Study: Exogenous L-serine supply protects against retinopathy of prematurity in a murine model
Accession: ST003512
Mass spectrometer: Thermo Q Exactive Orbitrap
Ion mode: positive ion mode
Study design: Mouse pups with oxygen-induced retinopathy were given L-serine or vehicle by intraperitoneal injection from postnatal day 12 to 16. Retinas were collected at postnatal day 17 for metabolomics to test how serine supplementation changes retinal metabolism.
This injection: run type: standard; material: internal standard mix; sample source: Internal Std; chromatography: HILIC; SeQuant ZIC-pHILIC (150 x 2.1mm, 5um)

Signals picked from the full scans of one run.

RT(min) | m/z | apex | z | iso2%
21.71 | 240.8856 | 6.8e3 | - | -
21.71 | 398.8456 | 6.5e3 | - | -
21.71 | 640.7235 | 6.0e3 | - | -
21.73 | 359.2391 | 9.1e3 | - | -
21.73 | 358.8529 | 8.4e3 | - | -
21.73 | 136.9495 | 8.0e3 | - | -
21.73 | 445.8071 | 7.7e3 | - | -
21.73 | 686.7757 | 6.3e3 | - | -
21.73 | 230.0492 | 6.2e3 | - | -
21.76 | 128.9795 | 5.7e4 | - | -
21.76 | 144.8961 | 2.6e4 | - | -
21.76 | 330.8757 | 1.6e4 | - | -
21.76 | 137.9836 | 8.5e3 | - | -
21.76 | 542.8557 | 6.7e3 | - | -
21.76 | 78.3373 | 6.4e3 | - | -
21.76 | 160.8645 | 6.2e3 | - | -
21.76 | 98.0604 | 5.9e3 | - | -
21.78 | 208.9378 | 3.0e4 | - | -
21.78 | 296.9172 | 2.2e4 | - | -
21.78 | 418.8552 | 2.2e4 | - | -
21.78 | 568.7832 | 2.0e4 | - | -
21.78 | 486.8376 | 2.0e4 | - | -
21.78 | 186.9174 | 1.5e4 | - | -
21.78 | 502.8370 | 1.1e4 | - | -
21.78 | 164.9950 | 7.3e3 | - | -
21.78 | 608.8013 | 6.8e3 | - | -
21.78 | 136.1117 | 6.5e3 | - | -
21.78 | 135.1013 | 6.3e3 | - | -
21.78 | 437.8202 | 6.2e3 | - | -
21.78 | 730.7139 | 5.9e3 | - | -
21.78 | 247.1077 | 5.9e3 | - | -
21.80 | 80.9543 | 4.8e4 | - | -
21.80 | 462.8191 | 4.3e4 | - | -
21.80 | 334.8729 | 3.9e4 | - | -
21.80 | 224.9117 | 3.4e4 | - | -
21.80 | 446.8453 | 3.3e4 | - | -
21.80 | 318.8990 | 3.1e4 | - | -
21.80 | 584.7572 | 2.0e4 | - | -
21.80 | 312.8911 | 1.9e4 | - | -
21.80 | 402.8813 | 1.7e4 | - | -
21.80 | 440.8373 | 1.6e4 | - | -
21.80 | 292.8813 | 1.5e4 | - | -
21.80 | 552.8090 | 1.3e4 | - | -
21.80 | 314.9016 | 1.2e4 | - | -
21.80 | 424.8633 | 1.2e4 | - | -
21.80 | 674.7473 | 1.0e4 | - | -
21.80 | 486.8635 | 8.0e3 | - | -
21.80 | 152.9479 | 7.6e3 | - | -
21.80 | 592.8023 | 6.8e3 | - | -
21.80 | 658.7733 | 6.2e3 | - | -
21.83 | 380.8735 | 5.4e4 | - | -
21.83 | 74.1084 | 1.3e4 | - | -
21.83 | 690.7214 | 1.1e4 | - | -
21.83 | 78.9688 | 8.4e3 | - | -
21.83 | 380.8992 | 7.0e3 | - | -
21.83 | 664.7941 | 6.9e3 | - | -
21.83 | 546.8018 | 6.1e3 | - | -
21.87 | 128.9273 | 4.9e4 | - | -
21.87 | 502.8118 | 2.8e4 | - | -
21.87 | 251.0310 | 1.4e4 | - | -
21.87 | 202.8913 | 1.2e4 | - | -
21.87 | 436.8400 | 1.0e4 | - | -
21.87 | 586.8196 | 8.7e3 | - | -
21.87 | 524.8194 | 8.6e3 | - | -
21.87 | 624.7497 | 7.9e3 | - | -
21.87 | 564.8376 | 7.0e3 | - | -
21.87 | 291.8867 | 6.5e3 | - | -
21.87 | 200.0731 | 6.4e3 | - | -
21.89 | 145.0133 | 2.2e4 | - | -
21.89 | 608.7763 | 1.3e4 | - | -
21.89 | 480.8559 | 7.0e3 | - | -
21.89 | 124.1120 | 7.0e3 | - | -
21.89 | 646.7579 | 6.8e3 | - | -
21.94 | 412.8473 | 7.0e3 | - | -
21.94 | 84.4255 | 6.3e3 | - | -
21.96 | 518.7859 | 2.0e4 | - | -
21.96 | 434.8292 | 1.3e4 | - | -
21.96 | 374.8270 | 9.5e3 | - | -
21.99 | 144.9591 | 1.3e4 | - | -
21.99 | 706.6955 | 8.9e3 | - | -
21.99 | 244.1900 | 6.4e3 | - | -
22.03 | 450.8033 | 8.4e3 | - | -
22.03 | 252.1254 | 6.9e3 | - | -
22.03 | 97.0400 | 6.7e3 | - | -
22.03 | 268.9014 | 6.4e3 | - | -
22.06 | 534.7598 | 1.3e4 | - | -
22.06 | 366.8210 | 1.1e4 | - | -
22.06 | 518.8115 | 8.6e3 | - | -
22.06 | 346.8497 | 7.9e3 | - | -
22.06 | 430.7940 | 6.2e3 | - | -
22.06 | 221.7323 | 6.1e3 | - | -
22.06 | 142.0509 | 5.9e3 | - | -
22.08 | 151.0113 | 8.5e3 | - | -
22.08 | 144.0629 | 8.3e3 | - | -
22.08 | 390.8008 | 8.0e3 | - | -
22.08 | 472.7855 | 7.8e3 | - | -
22.08 | 550.7333 | 6.7e3 | - | -
22.08 | 416.3722 | 6.4e3 | - | -
22.08 | 616.7052 | 6.3e3 | - | -
22.10 | 191.0730 | 6.4e3 | - | -
22.12 | 84.9117 | 3.8e4 | - | -
22.12 | 266.0529 | 9.8e3 | - | -
22.12 | 237.1954 | 5.9e3 | - | -
22.15 | 324.8292 | 1.3e4 | - | -
22.15 | 262.0501 | 7.0e3 | - | -
22.15 | 307.0267 | 6.3e3 | - | -
22.17 | 86.9091 | 1.6e4 | - | -
22.17 | 404.7770 | 1.5e4 | - | -
22.17 | 510.7413 | 1.3e4 | - | -
22.17 | 444.7694 | 1.1e4 | - | -
22.17 | 298.8127 | 9.8e3 | - | -
22.17 | 242.9098 | 6.1e3 | - | -
22.19 | 323.0006 | 2.1e4 | - | -
22.19 | 252.9964 | 6.1e3 | - | -
22.22 | 284.8662 | 1.1e4 | - | -
22.22 | 110.0602 | 6.7e3 | - | -
22.22 | 200.0731 | 6.3e3 | - | -
22.22 | 349.0736 | 5.9e3 | - | -
22.24 | 338.8052 | 1.2e4 | - | -
22.26 | 145.0139 | 2.0e4 | - | -
22.26 | 328.8651 | 8.5e3 | - | -
22.26 | 268.8925 | 7.5e3 | - | -
22.26 | 246.0230 | 6.9e3 | - | -
22.26 | 192.1589 | 6.5e3 | - | -
22.26 | 308.8812 | 6.0e3 | - | -
22.29 | 300.8404 | 7.3e3 | - | -
22.31 | 218.9068 | 9.9e3 | - | -
22.31 | 240.8856 | 6.0e3 | - | -
22.33 | 146.9483 | 9.4e3 | - | -
22.36 | 353.0063 | 1.1e4 | - | -
22.36 | 247.1080 | 8.0e3 | - | -
22.36 | 156.1492 | 7.4e3 | - | -
22.36 | 223.0239 | 7.0e3 | - | -
22.36 | 388.3411 | 6.3e3 | - | -
22.38 | 169.0944 | 3.7e4 | - | -
22.38 | 231.0685 | 1.7e4 | - | -
22.38 | 202.9174 | 1.5e4 | - | -
22.38 | 185.0682 | 1.4e4 | - | -
22.38 | 78.3369 | 6.8e3 | - | -
22.38 | 128.9801 | 6.2e3 | - | -
22.38 | 138.0911 | 6.2e3 | - | -
22.38 | 368.9803 | 5.9e3 | - | -
22.38 | 332.9518 | 5.9e3 | - | -
22.40 | 191.1020 | 2.2e4 | - | -
22.40 | 247.0424 | 1.7e4 | - | -
22.40 | 99.0920 | 9.4e3 | - | -
22.40 | 193.0823 | 5.9e3 | - | -
22.43 | 297.0402 | 8.0e3 | - | -
22.43 | 263.0163 | 6.0e3 | - | -
22.43 | 215.0641 | 5.9e3 | - | -
22.45 | 191.0761 | 3.6e4 | - | -
22.45 | 182.1648 | 7.5e3 | - | -
22.45 | 142.0515 | 6.0e3 | - | -
22.47 | 207.0500 | 1.7e4 | - | -
22.47 | 177.1083 | 1.6e4 | - | -
22.47 | 199.0902 | 1.3e4 | - | -
22.47 | 313.0138 | 1.0e4 | - | -
22.47 | 418.9783 | 6.7e3 | - | -
22.50 | 202.8852 | 7.4e3 | - | -
22.50 | 177.1258 | 6.5e3 | - | -
22.50 | 126.0661 | 5.9e3 | - | -
22.52 | 144.9503 | 2.2e4 | - | -
22.52 | 78.3371 | 7.0e3 | - | -
22.52 | 199.1162 | 6.8e3 | - | -
22.52 | 164.9951 | 6.1e3 | - | -
22.54 | 74.0854 | 1.3e4 | - | -
22.54 | 146.9477 | 9.8e3 | - | -
22.54 | 112.0871 | 9.8e3 | - | -
22.54 | 213.1591 | 6.1e3 | - | -
22.54 | 126.1276 | 6.0e3 | - | -
22.56 | 213.0740 | 2.9e4 | - | -
22.56 | 221.7333 | 6.4e3 | - | -
22.59 | 185.0806 | 5.0e4 | - | -
22.59 | 185.1712 | 4.6e4 | - | -
22.59 | 197.1002 | 2.3e4 | - | -
22.59 | 218.8949 | 2.0e4 | - | -
22.59 | 100.0396 | 6.9e3 | - | -
22.59 | 88.4353 | 6.5e3 | - | -
22.59 | 235.0560 | 6.2e3 | - | -
22.61 | 207.1084 | 2.1e4 | - | -
22.61 | 127.0977 | 1.7e4 | - | -
22.61 | 219.1080 | 1.2e4 | - | -
22.61 | 75.0761 | 1.2e4 | - | -
22.61 | 157.1079 | 7.5e3 | - | -
22.61 | 98.0604 | 7.4e3 | - | -
22.61 | 219.0821 | 6.4e3 | - | -
22.63 | 223.0823 | 2.6e4 | - | -
22.63 | 122.1104 | 8.7e3 | - | -
22.63 | 245.0642 | 6.9e3 | - | -
22.63 | 78.9847 | 6.0e3 | - | -
22.63 | 144.9593 | 6.0e3 | - | -
22.66 | 122.0843 | 3.6e4 | - | -
22.66 | 136.1025 | 1.2e4 | - | -
22.66 | 114.1026 | 1.0e4 | - | -
22.68 | 185.0818 | 5.1e4 | - | -
22.70 | 175.1608 | 5.7e4 | 1 | -
22.70 | 175.0775 | 4.9e4 | - | -
22.70 | 229.1163 | 1.6e4 | - | -
22.70 | 229.0904 | 7.2e3 | - | -
22.70 | 110.0602 | 6.6e3 | - | -
22.73 | 187.1306 | 2.3e4 | - | -
22.75 | 146.9485 | 5.9e3 | - | -
22.77 | 189.1339 | 3.1e4 | - | -
22.80 | 88.0955 | 6.7e3 | - | -
22.82 | 144.9510 | 1.4e4 | - | -
22.82 | 178.9025 | 1.3e4 | - | -
22.84 | 180.9033 | 1.2e4 | - | -
22.84 | 280.9278 | 1.1e4 | - | -
22.86 | 200.1832 | 8.5e3 | - | -
22.86 | 340.8945 | 6.4e3 | - | -
22.86 | 242.9098 | 6.1e3 | - | -
22.89 | 234.8687 | 9.2e3 | - | -
22.89 | 163.0750 | 6.5e3 | - | -
22.91 | 89.0794 | 6.6e3 | - | -
22.91 | 145.1333 | 6.2e3 | - | -
22.91 | 172.1692 | 5.9e3 | - | -
22.93 | 187.1436 | 6.4e3 | - | -
22.93 | 150.0546 | 6.4e3 | - | -
22.96 | 84.4259 | 7.7e3 | - | -
22.96 | 121.0145 | 6.2e3 | - | -
22.98 | 202.9209 | 2.0e4 | - | -
22.98 | 276.1070 | 6.4e3 | - | -
22.98 | 173.1280 | 5.9e3 | - | -
23.00 | 103.0869 | 5.8e3 | - | -
23.02 | 316.8581 | 1.3e4 | - | -
23.02 | 144.0633 | 6.7e3 | - | -
23.02 | 212.8965 | 6.0e3 | - | -
23.05 | 144.9508 | 2.1e4 | - | -
23.05 | 243.2059 | 6.6e3 | - | -
23.09 | 145.0134 | 2.0e4 | - | -
23.09 | 91.0870 | 1.1e4 | - | -
23.09 | 202.9328 | 7.4e3 | - | -
23.09 | 138.0911 | 6.2e3 | - | -
23.12 | 294.8763 | 1.7e4 | - | -
23.12 | 258.9460 | 1.4e4 | - | -
23.12 | 256.8914 | 1.4e4 | - | -
23.14 | 246.0269 | 7.8e3 | - | -
23.14 | 94.0455 | 6.3e3 | - | -
23.14 | 78.3371 | 6.1e3 | - | -
23.16 | 89.0714 | 7.4e3 | - | -
23.21 | 249.0238 | 8.8e3 | - | -
23.21 | 164.1278 | 6.7e3 | - | -
23.23 | 338.8402 | 7.9e3 | - | -
23.23 | 318.9127 | 7.8e3 | - | -
23.23 | 212.1639 | 6.4e3 | - | -
23.25 | 144.9498 | 1.9e4 | - | -
23.25 | 234.9096 | 1.3e4 | - | -
23.25 | 236.8987 | 8.3e3 | - | -
23.28 | 123.5943 | 1.6e4 | - | -
23.28 | 186.9436 | 1.6e4 | - | -
23.28 | 190.1626 | 7.9e3 | - | -
23.30 | 416.3724 | 7.7e3 | - | -
23.30 | 142.0861 | 6.3e3 | - | -
23.30 | 200.0732 | 6.0e3 | - | -
23.42 | 199.1422 | 7.9e3 | - | -
23.42 | 229.1541 | 6.6e3 | - | -
23.42 | 139.9877 | 5.9e3 | - | -
23.44 | 106.0865 | 3.8e4 | - | -
23.44 | 150.1122 | 2.8e4 | - | -
23.44 | 100.0397 | 6.8e3 | - | -
23.44 | 210.1959 | 6.4e3 | - | -
23.44 | 75.0558 | 6.2e3 | - | -
23.44 | 251.0321 | 6.1e3 | - | -
23.44 | 324.1464 | 5.9e3 | - | -
23.46 | 323.0006 | 2.1e4 | - | -
23.46 | 284.8694 | 8.9e3 | - | -
23.46 | 126.0661 | 6.0e3 | - | -
23.48 | 69.0341 | 6.8e3 | - | -
23.48 | 137.1071 | 6.1e3 | - | -
23.51 | 118.0349 | 8.5e3 | - | -
23.51 | 154.1335 | 7.0e3 | - | -
23.51 | 401.8783 | 6.3e3 | - | -
23.53 | 290.8670 | 6.9e3 | - | -
23.55 | 165.0877 | 6.1e3 | - | -
23.58 | 298.1866 | 6.6e3 | - | -
23.60 | 145.0132 | 2.0e4 | - | -
23.60 | 264.9539 | 1.5e4 | - | -
23.60 | 213.1592 | 6.1e3 | - | -
23.60 | 356.2901 | 6.1e3 | - | -
23.62 | 260.1962 | 9.7e3 | - | -
23.62 | 142.0514 | 8.6e3 | - | -
23.65 | 146.9484 | 8.9e3 | - | -
23.65 | 306.0592 | 6.1e3 | - | -
23.71 | 296.0449 | 9.1e3 | - | -
23.74 | 166.0458 | 6.3e3 | - | -
23.78 | 222.9854 | 6.0e3 | - | -
23.81 | 279.9019 | 7.0e3 | - | -
23.81 | 165.0673 | 6.2e3 | - | -
23.85 | 142.0515 | 1.1e4 | - | -
23.88 | 293.0625 | 1.1e4 | - | -
23.88 | 316.2838 | 6.5e3 | - | -
23.90 | 144.1381 | 5.9e3 | - | -
23.92 | 353.9353 | 6.8e3 | - | -
23.94 | 110.0602 | 5.9e3 | - | -
23.97 | 132.0474 | 6.2e3 | - | -
24.02 | 106.0865 | 5.2e4 | - | -
24.02 | 365.0476 | 1.6e4 | - | -
24.02 | 101.0600 | 8.2e3 | - | -
24.04 | 210.8983 | 5.9e3 | - | -
24.06 | 213.0759 | 7.6e3 | - | -
24.08 | 277.9601 | 6.5e3 | - | -
24.11 | 173.1281 | 1.1e4 | - | -
24.11 | 213.1261 | 6.2e3 | - | -
24.11 | 240.0712 | 6.0e3 | - | -
24.13 | 170.1171 | 4.7e4 | - | -
24.13 | 114.0551 | 4.5e4 | - | -
24.13 | 127.0501 | 3.9e4 | - | -
24.13 | 130.0498 | 3.9e4 | - | -
24.13 | 162.8990 | 3.7e4 | - | -
24.13 | 128.0705 | 3.6e4 | - | -
24.13 | 239.1481 | 3.4e4 | - | -
24.13 | 164.1277 | 3.3e4 | - | -
24.13 | 99.0557 | 3.0e4 | - | -
24.13 | 123.0553 | 2.5e4 | - | -
24.13 | 266.8649 | 2.1e4 | - | -
24.13 | 100.0396 | 2.1e4 | - | -
24.13 | 151.0961 | 2.0e4 | - | -
24.13 | 200.8932 | 2.0e4 | - | -
24.13 | 156.1016 | 1.8e4 | - | -
24.13 | 84.0449 | 1.8e4 | - | -
24.13 | 116.0819 | 1.7e4 | - | -
24.13 | 174.1120 | 1.5e4 | - | -
24.13 | 89.0714 | 1.5e4 | - | -
24.13 | 126.0661 | 1.4e4 | - | -
24.13 | 195.0872 | 1.4e4 | - | -
24.13 | 138.0547 | 1.3e4 | - | -
24.13 | 142.0861 | 1.3e4 | - | -
24.13 | 87.0446 | 1.3e4 | - | -
24.13 | 81.0704 | 1.2e4 | - | -
24.13 | 97.0400 | 1.1e4 | - | -
24.13 | 112.0871 | 1.1e4 | - | -
24.13 | 173.0805 | 1.1e4 | - | -
24.13 | 75.0559 | 9.8e3 | - | -
24.13 | 212.1640 | 9.2e3 | - | -
24.13 | 152.0702 | 8.8e3 | - | -
24.13 | 124.1120 | 8.7e3 | - | -
24.13 | 115.0867 | 8.5e3 | - | -
24.13 | 153.0907 | 8.3e3 | - | -
24.13 | 166.0859 | 7.8e3 | - | -
24.13 | 122.0713 | 7.7e3 | - | -
24.13 | 210.1959 | 7.5e3 | - | -
24.13 | 72.0450 | 7.2e3 | - | -
24.13 | 123.0804 | 7.2e3 | - | -
24.13 | 98.0604 | 7.0e3 | - | -
24.13 | 185.1167 | 6.8e3 | - | -
24.13 | 171.0998 | 6.0e3 | - | -
24.15 | 223.0270 | 1.1e4 | - | -
24.15 | 164.9951 | 8.7e3 | - | -
24.15 | 126.1277 | 6.4e3 | - | -
24.15 | 84.4256 | 6.3e3 | - | -
24.18 | 112.9799 | 1.5e4 | - | -
24.18 | 247.0214 | 8.8e3 | - | -
24.18 | 298.0209 | 7.1e3 | - | -
24.18 | 78.3372 | 6.1e3 | - | -
24.18 | 279.9019 | 5.8e3 | - | -
24.20 | 226.9984 | 5.9e3 | - | -
24.24 | 169.1332 | 5.9e3 | - | -
24.27 | 151.1227 | 5.9e3 | - | -
24.29 | 144.1017 | 2.4e4 | - | -
24.29 | 240.9176 | 1.4e4 | - | -
24.34 | 138.0911 | 6.2e3 | - | -
24.36 | 163.0750 | 6.7e3 | - | -
24.43 | 78.9848 | 6.5e3 | - | -
24.47 | 85.0401 | 7.2e3 | - | -
24.54 | 439.1415 | 6.4e3 | - | -
24.56 | 118.0350 | 1.2e4 | - | -
24.56 | 100.0396 | 6.2e3 | - | -
24.56 | 251.0312 | 6.2e3 | - | -
24.59 | 145.0141 | 1.5e4 | - | -
24.59 | 324.9206 | 7.5e3 | - | -
24.61 | 74.0857 | 1.2e4 | - | -
24.61 | 74.1088 | 1.0e4 | - | -
24.66 | 299.0190 | 8.8e3 | - | -
24.66 | 213.1262 | 8.3e3 | - | -
24.70 | 396.9152 | 6.7e3 | - | -
24.70 | 212.1639 | 6.1e3 | - | -
24.72 | 118.0320 | 6.0e3 | - | -
24.75 | 75.0558 | 7.5e3 | - | -
24.75 | 109.0762 | 6.9e3 | - | -
24.79 | 324.1465 | 6.9e3 | - | -
24.79 | 113.0541 | 6.7e3 | - | -
24.86 | 210.8983 | 6.6e3 | - | -
24.89 | 182.1648 | 8.4e3 | - | -
24.91 | 145.0142 | 1.5e4 | - | -
24.93 | 276.1071 | 6.1e3 | - | -
24.98 | 175.1437 | 4.8e4 | 1 | -
24.98 | 135.1014 | 7.9e3 | - | -
24.98 | 267.1082 | 6.2e3 | - | -
25.05 | 74.1084 | 1.4e4 | - | -
25.11 | 74.0854 | 1.4e4 | - | -
25.11 | 146.9479 | 8.7e3 | - | -
25.16 | 277.9816 | 6.7e3 | - | -
25.23 | 145.0141 | 1.5e4 | - | -
25.23 | 74.1088 | 1.1e4 | - | -
25.25 | 124.1120 | 6.4e3 | - | -
25.30 | 78.3370 | 6.1e3 | - | -
25.32 | 103.9555 | 5.6e4 | - | -
25.34 | 401.8785 | 6.1e3 | - | -
25.39 | 185.1169 | 6.1e3 | - | -
25.41 | 280.8987 | 5.9e3 | - | -
